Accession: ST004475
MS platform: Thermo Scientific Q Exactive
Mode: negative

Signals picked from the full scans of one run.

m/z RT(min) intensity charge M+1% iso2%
118.918 1.05 1.1e6 - - -
160.935 1.07 2.0e6 - - -
159.939 1.07 5.9e5 - - -
99.926 1.07 5.0e5 - - -
158.939 1.10 1.1e6 - - -
116.929 1.11 2.5e6 - - -
489.277 1.13 1.2e6 1 30 -
698.286 1.13 1.0e6 1 35 -
420.297 1.13 9.4e5 1 24 -
417.322 1.14 1.1e8 1 25 3
473.282 1.14 4.3e6 1 26 6
149.009 1.14 3.5e6 1 3 6
695.312 1.14 2.8e6 1 39 7
91.022 1.14 2.1e6 - - -
403.306 1.14 1.3e6 - - -
225.062 1.14 8.2e5 - - -
225.008 1.14 8.1e5 - - -
457.226 1.14 7.6e5 1 17 -
723.595 1.14 6.9e5 1 40 12
433.066 1.14 5.8e5 1 33 -
387.097 1.14 4.7e5 1 24 -
165.041 1.15 1.8e7 1 4 7
393.278 1.15 2.0e6 1 24 27
166.040 1.15 1.9e6 1 4 4
429.195 1.15 1.5e6 1 20 -
93.001 1.15 1.1e6 - - -
146.966 1.15 8.1e5 - - -
392.265 1.15 7.0e5 - - -
417.597 1.15 7.0e5 1 26 -
366.250 1.15 6.2e5 - - -
521.082 1.15 4.7e5 1 47 28
313.078 1.16 1.2e7 1 8 14
339.200 1.16 7.5e5 1 26 -
461.348 1.16 6.9e5 1 21 -
417.051 1.16 6.9e5 1 28 -
130.087 1.16 5.6e5 - - -
314.078 1.17 2.3e6 1 7 12
447.064 1.17 1.7e6 1 28 20
389.043 1.17 1.5e6 1 24 -
367.243 1.17 1.0e6 1 22 -
417.046 1.17 6.6e5 1 29 -
389.291 1.18 2.2e8 1 23 3
667.532 1.18 7.1e6 1 37 8
695.563 1.18 3.9e6 1 41 11
365.246 1.18 3.5e6 - - -
433.317 1.18 2.3e6 1 21 -
666.536 1.18 1.6e6 - - -
389.536 1.18 1.6e6 1 24 -
325.184 1.18 1.6e6 1 23 -
265.148 1.18 1.2e6 1 12 -
375.275 1.18 1.2e6 1 31 -
431.301 1.18 1.1e6 1 22 -
371.066 1.18 8.7e5 1 24 18
694.567 1.18 8.3e5 - - -
491.359 1.18 7.5e5 1 26 -
417.593 1.18 6.9e5 1 26 -
298.047 1.18 6.1e5 - - -
141.070 1.18 4.1e5 - - -
864.576 1.18 3.8e5 1 45 -
433.012 1.18 3.7e5 - - -
239.060 1.19 2.2e7 1 7 11
223.028 1.19 1.2e7 1 5 10
373.045 1.19 3.3e6 1 18 17
297.047 1.19 2.8e6 1 6 15
374.245 1.19 2.6e6 1 22 -
463.327 1.19 2.5e6 1 25 -
224.028 1.19 1.9e6 - - -
311.169 1.19 1.9e6 1 16 -
359.048 1.19 1.2e6 1 19 13
840.576 1.19 1.2e6 1 48 14
361.260 1.19 1.1e6 - - -
403.270 1.19 9.5e5 1 23 -
297.153 1.19 7.2e5 1 17 -
437.240 1.19 6.5e5 1 19 -
361.187 1.19 6.3e5 - - -
301.166 1.19 5.6e5 - - -
305.215 1.19 4.6e5 - - -
445.353 1.19 3.9e5 - - -
427.287 1.19 3.6e5 1 33 -
473.218 1.20 4.7e6 1 26 5
434.266 1.20 2.4e6 1 22 -
291.200 1.20 1.7e6 1 16 -
389.047 1.20 1.5e6 - - -
389.540 1.20 1.0e6 1 24 -
311.296 1.20 6.6e5 1 24 -
445.199 1.20 5.6e5 1 28 -
816.576 1.20 4.4e5 - - -
315.058 1.20 4.1e5 - - -
233.155 1.20 3.9e5 - - -
277.184 1.21 3.7e6 1 14 -
240.059 1.21 3.4e6 1 6 9
327.233 1.21 2.3e6 1 23 -
641.572 1.21 1.6e6 1 43 -
315.137 1.21 1.1e6 1 20 -
283.264 1.22 5.3e7 1 19 2
613.541 1.22 5.2e6 1 40 9
303.233 1.22 4.6e6 1 19 -
281.249 1.22 3.4e6 1 18 -
585.510 1.22 3.3e6 1 39 -
299.026 1.22 2.2e6 1 5 16
365.267 1.22 1.4e6 1 19 -
337.236 1.22 1.2e6 - - -
329.249 1.22 6.8e5 1 30 -
301.006 1.22 4.8e5 - - -
269.249 1.22 3.9e5 - - -
255.233 1.23 4.1e7 1 16 1
279.233 1.23 2.2e6 1 18 -
301.217 1.23 1.3e6 1 17 -
300.026 1.23 4.5e5 - - -
301.015 1.23 3.8e5 - - -
121.031 1.23 3.5e5 - - -
297.243 1.24 2.0e6 1 18 -
322.185 1.24 1.8e6 1 15 -
282.153 1.24 1.3e6 1 16 -
269.212 1.24 9.7e5 1 18 -
554.346 1.24 9.2e5 1 27 -
299.259 1.24 8.9e5 1 17 -
582.377 1.24 8.4e5 1 34 -
271.228 1.24 7.9e5 - - -
451.214 1.24 4.9e5 - - -
602.346 1.24 4.2e5 - - -
136.862 1.24 4.1e5 - - -
241.039 1.24 4.0e5 - - -
299.201 1.24 3.8e5 - - -
293.176 1.25 2.1e6 1 19 -
160.935 1.25 9.6e5 - - -
244.137 1.25 9.3e5 1 12 -
242.122 1.25 9.3e5 - - -
225.008 1.25 8.2e5 - - -
242.176 1.25 7.7e5 - - -
258.153 1.25 5.2e5 1 19 -
273.134 1.25 5.2e5 - - -
217.108 1.25 5.0e5 - - -
291.145 1.25 4.2e5 - - -
269.139 1.25 3.8e5 - - -
309.171 1.25 3.7e5 - - -
172.991 1.25 1.7e6 1 7 32
259.118 1.25 1.4e6 1 12 -
140.964 1.25 9.0e5 - - -
218.006 1.25 4.6e5 1 19 -
83.025 1.26 6.5e6 - - -
187.097 1.26 6.4e5 - - -
233.103 1.26 5.8e5 - - -
243.124 1.26 5.4e5 - - -
245.103 1.26 4.2e5 - - -
289.129 1.26 3.8e5 - - -
159.939 1.26 3.7e5 - - -
129.056 1.27 1.7e6 - - -
158.939 1.27 1.3e6 - - -
277.129 1.27 7.4e5 - - -
128.035 1.27 5.1e5 - - -
155.874 1.27 4.6e5 - - -
161.082 1.27 4.4e5 - - -
173.045 1.27 3.6e5 - - -
125.899 1.28 9.5e5 - - -
234.976 1.28 6.5e5 - - -
127.897 1.28 5.4e5 - - -
175.061 1.28 4.4e5 - - -
217.003 1.29 7.7e6 - - -
123.902 1.29 3.5e6 - - -
223.020 1.29 2.0e6 1 7 -
145.051 1.29 1.4e6 1 7 -
125.900 1.29 1.4e6 - - -
103.040 1.29 1.0e6 - - -
215.092 1.29 7.6e5 - - -
177.077 1.29 6.3e5 - - -
231.087 1.29 5.0e5 - - -
305.023 1.29 4.4e5 - - -
203.092 1.29 3.6e5 - - -
157.050 1.29 3.6e5 - - -
141.017 1.30 7.1e7 1 5 1
299.006 1.30 6.6e5 - - -
117.056 1.30 5.5e5 - - -
201.077 1.30 5.1e5 - - -
146.908 1.30 4.4e5 - - -
171.066 1.30 4.4e5 - - -
201.025 1.31 2.5e6 1 6 14
119.035 1.31 1.9e6 - - -
87.009 1.31 1.4e6 - - -
138.020 1.31 1.2e6 - - -
165.019 1.31 5.4e5 - - -
92.975 1.31 5.0e5 - - -
98.025 1.31 4.8e5 - - -
147.946 1.31 4.5e5 - - -
129.019 1.31 4.1e5 - - -
248.023 1.32 2.2e6 1 8 4
105.989 1.32 1.5e6 - - -
159.066 1.32 1.1e6 1 7 -
217.976 1.32 9.3e5 - - -
99.926 1.32 8.0e5 - - -
110.976 1.32 5.5e5 - - -
178.815 1.32 3.6e5 - - -
78.919 1.33 7.4e5 - - -
143.915 1.33 6.1e5 - - -
105.017 1.33 5.3e5 - - -
137.024 1.33 5.1e5 - - -
248.997 1.33 3.6e5 - - -
146.966 1.34 9.9e5 - - -
80.917 1.34 8.3e5 - - -
98.949 1.34 7.3e5 - - -
